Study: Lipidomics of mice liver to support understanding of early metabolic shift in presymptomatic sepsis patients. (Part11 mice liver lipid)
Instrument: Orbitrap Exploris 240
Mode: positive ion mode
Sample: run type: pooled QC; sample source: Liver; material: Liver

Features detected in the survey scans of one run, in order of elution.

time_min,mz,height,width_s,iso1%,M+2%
7.19,754.535,2.5e6,7,38,-
7.20,925.514,1.4e6,5,61,-
7.20,912.214,7.7e5,5,-,-
7.22,909.545,3.5e6,6,38,-
7.22,910.219,1.2e6,5,114,-
7.22,872.538,6.7e5,3,-,-
7.23,794.562,1.5e6,10,-,-
7.23,840.625,5.1e5,3,-,-
7.24,930.609,3.0e6,7,54,-
7.24,932.621,1.7e6,7,-,-
7.25,410.762,1.5e6,10,-,-
7.26,227.450,1.2e6,7,-,-
7.27,793.561,2.7e6,12,117,-
7.27,801.544,2.5e6,10,-,-
7.27,792.519,2.1e6,8,71,-
7.28,907.601,3.4e6,7,-,-
7.28,623.502,2.2e6,7,57,-
7.28,704.524,1.4e6,11,-,-
7.28,1174.782,1.4e6,7,-,-
7.28,740.522,1.2e6,9,-,-
7.29,837.610,2.5e6,9,53,-
7.29,863.292,1.3e6,7,-,-
7.30,203.086,4.2e6,8,-,-
7.30,802.473,2.2e6,11,-,-
7.30,796.584,1.1e6,11,-,-
7.30,855.663,1.0e6,11,-,-
7.31,793.023,2.6e6,4,-,-
7.31,802.042,1.7e6,8,-,-
7.31,756.554,1.3e6,12,-,-
7.31,1183.299,1.0e6,6,114,-
7.31,227.452,7.4e5,5,-,-
7.32,728.523,1.1e6,5,-,-
7.32,1002.272,9.2e5,4,-,-
7.33,862.289,2.0e6,7,-,-
7.33,864.285,1.2e6,5,-,-
7.35,805.050,9.7e5,3,-,-
7.36,866.525,1.4e6,14,-,-
7.36,818.570,1.2e6,6,52,-
7.37,224.128,1.0e6,14,-,-
7.37,823.535,7.4e5,5,-,-
